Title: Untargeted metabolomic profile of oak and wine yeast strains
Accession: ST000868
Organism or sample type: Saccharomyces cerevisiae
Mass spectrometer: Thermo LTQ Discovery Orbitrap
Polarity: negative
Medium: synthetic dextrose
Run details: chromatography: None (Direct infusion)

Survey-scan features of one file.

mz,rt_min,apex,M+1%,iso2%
96.960,0.13,1.1e7,-,-
227.202,0.13,1.4e6,-,-
79.958,0.13,1.1e6,-,-
98.956,0.13,4.9e5,-,-
216.910,0.13,4.6e5,-,-
421.226,0.13,2.5e5,-,-
655.670,0.13,2.0e5,-,-
352.833,0.13,1.6e5,-,-
171.139,0.13,1.2e5,-,-
311.169,0.13,1.1e5,-,-
163.798,0.13,8.2e4,-,-
488.755,0.13,5.2e4,-,-
299.259,0.13,5.0e4,-,-
297.153,0.13,4.9e4,-,-
699.733,0.13,3.6e4,-,-
265.148,0.13,3.4e4,-,-
241.217,0.13,3.0e4,-,-
81.645,0.13,2.6e4,-,-
368.807,0.14,4.6e5,-,-
330.851,0.14,3.2e5,-,-
163.898,0.14,1.1e5,-,-
97.960,0.14,8.9e4,-,-
72.848,0.14,8.3e4,-,-
98.965,0.14,8.2e4,-,-
163.923,0.14,8.2e4,-,-
72.853,0.14,7.4e4,-,-
325.184,0.14,7.2e4,-,-
72.860,0.14,6.5e4,-,-
163.929,0.14,6.3e4,-,-
163.906,0.14,5.0e4,-,-
332.847,0.14,4.7e4,-,-
326.564,0.14,1.8e5,-,-
654.825,0.14,1.3e5,-,-
194.928,0.15,2.4e6,-,-
89.025,0.15,5.1e5,-,-
91.040,0.15,2.2e5,-,-
655.206,0.15,2.0e5,-,-
196.923,0.15,1.9e5,-,-
228.205,0.15,1.7e5,-,-
466.774,0.15,1.0e5,-,-
271.228,0.15,9.7e4,-,-
163.864,0.15,7.0e4,-,-
195.927,0.15,4.2e4,-,-
655.330,0.16,3.2e5,-,-
655.956,0.16,1.2e5,-,-
234.883,0.16,1.1e5,-,-
370.804,0.16,8.1e4,-,-
72.850,0.16,8.0e4,-,-
163.913,0.16,7.7e4,-,-
72.853,0.16,6.2e4,-,-
72.842,0.16,6.0e4,-,-
96.964,0.16,5.8e4,-,-
72.864,0.16,5.0e4,-,-
72.846,0.16,4.4e4,-,-
96.965,0.16,4.0e4,-,-
655.358,0.17,4.9e5,-,-
163.855,0.17,9.9e4,-,-
253.217,0.17,8.1e4,-,-
130.088,0.17,5.3e4,-,-
180.060,0.17,5.1e4,-,-
81.953,0.17,3.4e4,-,-
655.526,0.18,3.3e5,-,-
71.014,0.18,2.3e5,-,-
326.604,0.18,9.6e4,-,-
163.942,0.18,4.1e4,-,-
232.883,0.18,2.4e6,-,-
234.878,0.18,1.4e5,-,-
78.959,0.18,1.3e5,-,-
504.729,0.18,1.2e5,-,-
163.934,0.18,9.0e4,-,-
163.878,0.18,7.0e4,-,-
656.018,0.18,6.8e4,-,-
163.871,0.18,6.8e4,-,-
72.851,0.18,6.2e4,-,-
72.857,0.18,5.5e4,-,-
116.072,0.18,5.0e4,-,-
259.023,0.18,4.5e4,-,-
656.205,0.18,4.3e4,-,-
75.009,0.18,3.0e4,-,-
143.035,0.19,1.3e5,-,-
206.937,0.19,1.3e5,-,-
163.917,0.19,8.7e4,-,-
196.932,0.19,4.0e4,-,-
178.963,0.19,3.9e4,-,-
218.905,0.19,3.1e4,-,-
270.839,0.20,1.2e5,-,-
102.056,0.20,7.6e4,-,-
131.035,0.20,7.1e4,-,-
254.865,0.20,4.2e4,-,-
277.023,0.21,7.4e5,8,-
194.937,0.21,7.2e5,-,-
96.970,0.21,5.3e5,-,-
232.893,0.21,3.9e5,-,-
314.979,0.21,3.1e5,-,-
655.079,0.21,3.0e5,-,-
655.102,0.21,2.8e5,130,-
450.902,0.21,2.1e5,-,-
495.042,0.21,2.1e5,23,-
59.014,0.21,1.7e5,-,-
224.948,0.21,1.6e5,-,-
119.035,0.21,1.6e5,-,-
163.794,0.21,7.8e4,-,-
216.919,0.21,6.1e4,-,-
422.230,0.21,5.9e4,-,-
452.899,0.21,5.9e4,-,-
434.928,0.21,5.1e4,-,-
72.791,0.21,4.5e4,-,-
163.758,0.21,4.4e4,-,-
233.883,0.21,3.9e4,-,-
236.948,0.21,3.3e4,-,-
134.916,0.22,2.0e5,-,-
655.012,0.22,1.8e5,-,-
163.801,0.22,1.0e5,-,-
654.835,0.22,9.7e4,-,-
306.076,0.22,4.5e4,-,-
163.781,0.22,4.2e4,-,-
655.474,0.22,3.3e5,-,-
326.570,0.22,2.0e5,-,-
163.874,0.22,1.2e5,-,-
163.838,0.22,1.1e5,-,-
163.883,0.22,8.9e4,-,-
72.829,0.22,7.8e4,-,-
163.895,0.22,5.9e4,-,-
485.927,0.22,5.2e4,-,-
127.052,0.22,4.4e4,-,-
277.033,0.23,5.3e5,-,-
655.503,0.23,3.8e5,-,-
146.046,0.23,2.9e5,-,-
217.012,0.23,1.2e5,-,-
72.845,0.23,9.3e4,-,-
254.958,0.23,8.9e4,-,-
406.763,0.23,7.6e4,-,-
132.030,0.23,6.5e4,-,-
280.985,0.23,5.5e4,-,-
88.041,0.23,4.9e4,-,-
270.849,0.23,3.9e4,-,-
157.124,0.23,3.2e4,-,-
280.994,0.23,3.1e4,-,-
330.870,0.23,3.1e4,-,-
357.009,0.23,3.0e4,-,-
81.645,0.23,2.8e4,-,-
655.927,0.24,3.1e5,-,-
655.731,0.24,2.7e5,-,-
163.937,0.24,1.0e5,-,-
72.869,0.24,8.5e4,-,-
163.946,0.24,8.3e4,-,-
163.959,0.24,7.8e4,-,-
72.868,0.24,6.9e4,-,-
174.089,0.24,6.8e4,-,-
72.876,0.24,6.1e4,-,-
72.859,0.24,5.6e4,-,-
72.862,0.24,5.3e4,-,-
359.119,0.25,3.0e5,16,-
397.075,0.25,7.9e4,-,-
352.936,0.25,7.0e4,-,-
337.205,0.25,5.3e4,-,-
281.969,0.25,3.8e4,-,-
224.957,0.25,3.4e4,-,-
179.056,0.26,5.7e5,-,-
655.388,0.26,4.8e5,57,-
145.062,0.26,3.4e5,-,-
655.313,0.26,3.3e5,-,-
655.751,0.26,1.6e5,80,-
325.125,0.26,1.4e5,-,-
168.991,0.26,9.8e4,-,-
72.836,0.26,8.4e4,-,-
293.179,0.26,4.6e4,-,-
308.795,0.26,4.0e4,-,-
254.968,0.26,3.9e4,-,-
183.018,0.26,3.8e4,-,-
72.798,0.26,3.5e4,-,-
163.866,0.26,9.1e4,-,-
72.818,0.26,8.9e4,-,-
163.820,0.26,7.7e4,-,-
163.859,0.26,7.1e4,-,-
195.670,0.26,3.5e4,-,-
655.678,0.27,2.6e5,-,-
158.970,0.27,8.2e4,-,-
532.997,0.27,4.9e4,-,-
655.115,0.28,3.9e5,-,-
654.898,0.28,2.6e5,-,-
156.991,0.28,1.2e5,-,-
163.775,0.28,9.5e4,-,-
194.947,0.28,9.4e4,-,-
72.800,0.28,5.4e4,-,-
72.776,0.28,5.2e4,-,-
244.893,0.28,4.7e4,-,-
72.795,0.28,4.3e4,-,-
118.051,0.28,3.5e4,-,-
655.206,0.29,3.2e5,-,-
326.600,0.29,1.7e5,-,-
654.739,0.29,1.0e5,-,-
72.789,0.29,5.4e4,-,-
699.737,0.29,4.5e4,-,-
655.168,0.30,3.6e5,-,-
367.105,0.30,2.5e5,-,-
655.064,0.30,2.1e5,-,-
314.988,0.30,8.5e4,-,-
184.002,0.30,5.4e4,-,-
170.970,0.30,4.5e4,-,-
655.321,0.30,4.2e5,-,-
326.583,0.30,1.9e5,-,-
655.469,0.31,4.2e5,-,-
163.846,0.31,1.2e5,-,-
366.109,0.31,7.1e4,-,-
163.869,0.31,6.9e4,-,-
72.840,0.31,6.4e4,-,-
72.833,0.31,5.9e4,-,-
232.929,0.31,3.0e4,-,-
163.889,0.32,1.1e5,-,-
163.883,0.32,1.0e5,-,-
272.828,0.32,8.7e4,-,-
72.851,0.32,8.0e4,-,-
679.574,0.32,5.8e4,-,-
72.872,0.32,5.4e4,-,-
163.978,0.32,4.8e4,-,-
72.887,0.32,3.9e4,-,-
419.532,0.32,3.6e4,-,-
655.275,0.33,3.0e5,-,-
163.828,0.33,9.9e4,-,-
72.830,0.33,5.9e4,-,-
272.838,0.33,4.0e4,-,-
655.547,0.34,4.5e5,-,-
655.659,0.34,3.4e5,-,-
655.739,0.34,3.3e5,-,-
163.924,0.34,9.0e4,-,-
163.911,0.34,8.6e4,-,-
72.863,0.34,5.7e4,-,-
59.050,0.35,2.5e5,-,-
159.007,0.35,2.1e5,-,-
655.860,0.35,1.8e5,-,-
157.064,0.35,1.7e5,-,-
116.960,0.35,9.0e4,-,-
160.950,0.35,8.4e4,-,-
163.941,0.35,8.3e4,-,-
656.101,0.35,7.7e4,-,-
336.817,0.35,6.5e4,-,-
261.002,0.35,6.1e4,-,-
238.859,0.35,5.6e4,-,-
163.929,0.35,5.6e4,-,-
196.962,0.35,5.2e4,-,-
72.876,0.35,4.7e4,-,-
83.014,0.35,4.3e4,-,-
699.728,0.35,4.1e4,-,-
180.989,0.35,3.9e4,-,-
236.861,0.35,2.3e5,-,-
163.836,0.35,6.8e4,-,-
190.883,0.35,4.8e4,-,-
655.976,0.36,1.5e5,-,-
163.950,0.36,7.2e4,-,-
72.870,0.36,4.7e4,-,-
655.509,0.37,3.5e5,-,-
655.367,0.37,2.6e5,90,-
654.984,0.37,8.3e4,-,-
655.262,0.38,3.4e5,74,-
163.823,0.38,1.1e5,-,-
163.900,0.38,8.7e4,-,-
81.644,0.38,2.3e4,-,-
655.020,0.39,3.0e5,-,-
198.905,0.39,1.1e5,-,-
72.781,0.39,1.0e5,-,-
163.764,0.39,9.6e4,-,-
320.843,0.39,3.3e4,-,-
655.210,0.39,4.3e5,-,-
655.566,0.39,3.2e5,-,-
326.576,0.39,2.1e5,-,-
654.933,0.39,5.0e4,-,-
115.017,0.40,1.2e5,-,-
220.887,0.40,1.2e5,-,-
163.812,0.40,1.1e5,-,-
163.791,0.40,8.5e4,-,-
236.056,0.40,4.2e4,-,-
154.916,0.40,3.9e4,-,-
104.044,0.40,3.6e4,-,-
655.489,0.41,4.1e5,-,-
655.357,0.41,2.8e5,-,-
72.847,0.41,5.1e4,-,-
655.634,0.42,3.2e5,-,-
655.453,0.42,2.9e5,71,-
163.914,0.42,8.2e4,-,-
163.908,0.42,6.3e4,-,-
72.852,0.42,5.9e4,-,-
655.904,0.43,3.0e5,-,-
655.656,0.43,2.9e5,-,-
655.768,0.43,2.3e5,-,-
163.963,0.43,7.8e4,-,-
72.864,0.43,4.5e4,-,-
72.864,0.43,3.9e4,-,-
115.077,0.43,3.5e4,-,-
163.868,0.43,7.7e4,-,-
182.932,0.43,4.0e4,-,-
81.647,0.43,2.6e4,-,-
699.752,0.44,3.5e4,-,-
94.981,0.44,3.1e4,-,-
655.556,0.45,1.8e5,-,-
163.852,0.45,9.5e4,-,-
72.832,0.45,7.9e4,-,-
163.896,0.45,6.6e4,-,-
326.608,0.45,6.2e4,-,-
72.797,0.45,6.0e4,-,-
655.268,0.46,4.0e5,86,-
326.599,0.46,1.5e5,-,-
654.825,0.46,1.3e5,-,-
72.802,0.46,9.6e4,-,-
72.819,0.46,7.3e4,-,-
395.246,0.46,2.9e4,-,-
163.770,0.47,8.8e4,-,-
163.829,0.47,8.3e4,-,-
163.806,0.47,8.2e4,-,-
163.800,0.47,5.8e4,-,-
72.795,0.47,5.7e4,-,-
72.777,0.47,5.3e4,-,-
72.765,0.47,3.1e4,-,-
326.551,0.47,2.9e4,-,-
655.032,0.47,4.0e5,78,-
163.784,0.47,9.0e4,-,-
163.766,0.47,8.2e4,-,-
326.563,0.47,7.3e4,-,-
72.785,0.47,7.1e4,-,-
163.728,0.47,6.4e4,-,-
163.746,0.47,5.9e4,-,-
72.779,0.47,5.3e4,-,-
72.781,0.47,5.1e4,-,-
655.465,0.48,4.8e5,-,-
655.092,0.48,2.8e5,-,-
163.864,0.48,1.2e5,-,-
195.665,0.48,6.5e4,-,-
163.793,0.48,5.8e4,-,-
326.587,0.49,2.1e5,-,-
655.836,0.49,1.1e5,-,-
679.551,0.49,4.7e4,-,-
655.009,0.50,2.5e5,-,-
654.644,0.50,1.2e5,-,-
163.773,0.50,5.0e4,-,-
655.429,0.51,3.2e5,-,-
163.848,0.51,1.3e5,-,-
485.927,0.51,4.9e4,-,-
699.733,0.51,4.5e4,-,-
163.920,0.51,4.3e4,-,-
655.533,0.51,3.3e5,-,-
655.657,0.51,2.5e5,-,-
655.725,0.51,1.4e5,-,-
163.881,0.51,9.6e4,-,-
163.875,0.51,9.0e4,-,-
72.837,0.51,8.4e4,-,-
163.893,0.51,7.7e4,-,-
163.909,0.51,7.1e4,-,-
72.842,0.51,6.1e4,-,-
656.098,0.51,4.7e4,-,-
655.214,0.52,4.6e5,-,-
655.586,0.52,3.1e5,-,-
72.853,0.52,3.5e4,-,-
94.981,0.52,2.7e4,-,-
655.310,0.53,4.7e5,-,-
72.810,0.53,6.8e4,-,-
679.527,0.53,5.4e4,-,-
337.205,0.53,4.0e4,-,-
163.833,0.54,1.0e5,-,-
163.796,0.54,8.9e4,-,-
163.826,0.54,8.1e4,-,-
104.044,0.54,4.3e4,-,-
308.198,0.54,3.9e4,-,-
119.108,0.54,3.4e4,-,-
654.964,0.55,4.0e5,-,-
654.934,0.55,2.6e5,-,-
654.848,0.55,2.2e5,-,-
655.173,0.55,2.1e5,-,-
654.878,0.55,1.2e5,-,-
163.799,0.55,7.9e4,-,-
72.773,0.55,7.0e4,-,-
157.124,0.55,5.8e4,-,-
163.722,0.55,5.2e4,-,-
163.734,0.55,7.7e4,-,-
654.589,0.55,7.3e4,-,-
163.745,0.55,4.3e4,-,-
163.729,0.55,4.2e4,-,-
72.774,0.55,3.2e4,-,-
93.035,0.55,3.2e4,-,-
72.765,0.55,2.7e4,-,-
655.563,0.56,4.8e5,-,-
655.728,0.56,2.1e5,-,-
326.533,0.56,3.1e4,-,-
654.895,0.57,1.6e5,-,-
72.777,0.57,4.5e4,-,-
326.567,0.58,1.9e5,-,-
72.755,0.58,2.8e4,-,-
655.494,0.59,3.0e5,-,-
655.777,0.59,2.1e5,-,-
163.897,0.59,1.1e5,-,-
163.913,0.59,8.6e4,-,-
72.846,0.59,8.6e4,-,-
72.841,0.59,7.2e4,-,-
72.835,0.59,6.0e4,-,-
163.963,0.59,4.3e4,-,-
72.838,0.59,4.2e4,-,-
655.206,0.59,3.8e5,-,-
654.813,0.59,1.6e5,-,-
72.761,0.59,3.0e4,-,-
655.696,0.60,2.1e5,-,-
196.438,0.60,4.2e4,-,-
